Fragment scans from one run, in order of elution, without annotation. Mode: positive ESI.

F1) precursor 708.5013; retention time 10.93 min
551.3204 100
495.2592 86
607.3817 80
663.4447 76
608.3855 39
552.3235 39
664.4478 33
496.2621 30
439.1970 17
665.4478 13

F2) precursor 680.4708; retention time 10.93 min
495.2593 100
551.3207 99
607.3822 71
663.4439 57
552.3240 39
496.2622 34
608.3865 34
439.1978 26
664.4454 21
440.2012 8

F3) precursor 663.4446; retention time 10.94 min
495.2591 100
551.3209 55
439.1968 44
496.2634 43
607.3804 39
552.3240 21
383.1350 14
608.3837 13
663.4452 12
440.2015 9

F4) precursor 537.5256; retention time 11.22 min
282.2755 100
283.2776 30
299.3011 21
281.2899 20
300.3014 11
535.3121 6
254.2425 4
310.3046 4
327.3133 4
281.3326 4

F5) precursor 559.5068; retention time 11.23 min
559.5069 100
89.0686 5
223.0637 4
159.1058 4
208.1101 4
117.0891 4
277.9752 4
175.1288 4
429.2821 4
503.1921 4

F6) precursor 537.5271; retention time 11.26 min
282.2742 100
281.2908 39
299.3022 27
283.2768 26
535.3133 22
300.3019 10
149.1297 9
284.2842 9
86.0589 8
254.2514 7

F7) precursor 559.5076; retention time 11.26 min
559.5092 100
557.4827 14
210.1799 10
379.1917 10
431.2157 10
557.4252 9
483.2953 9
546.3701 8
469.3175 8
507.2309 8

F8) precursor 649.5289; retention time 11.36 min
649.5270 100
310.2856 10
211.1411 10
641.6501 10
582.4709 9
647.3839 8
387.2707 8
487.5178 8
259.1522 7
309.2744 7

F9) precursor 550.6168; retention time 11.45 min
550.6225 100
266.2778 21
229.0978 11
95.0819 10
247.1997 9
233.1473 9
283.2559 9
284.3015 8
397.9314 8
267.2747 7

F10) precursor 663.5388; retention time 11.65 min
663.5394 100
607.3766 19
661.4323 16
247.2006 15
309.2704 12
291.2301 12
115.0692 11
165.0870 11
219.1703 10
99.0416 10

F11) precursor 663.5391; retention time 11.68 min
663.5418 100
310.2820 12
247.2016 12
311.2838 10
439.2040 10
613.8578 9
309.2756 8
266.2454 6
191.1080 5
194.0847 5

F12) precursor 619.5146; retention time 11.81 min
619.5142 100
617.4063 16
247.2060 10
205.1090 7
89.0551 7
291.2301 7
155.0763 6
559.2534 6
311.2804 6
522.4099 6

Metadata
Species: Homo sapiens
Acquired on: maXis
Material: breast milk
Method: RPLC positive mode, maXis impact HD
Study: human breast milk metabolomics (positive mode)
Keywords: breast milk, prenatal, drugs
MassIVE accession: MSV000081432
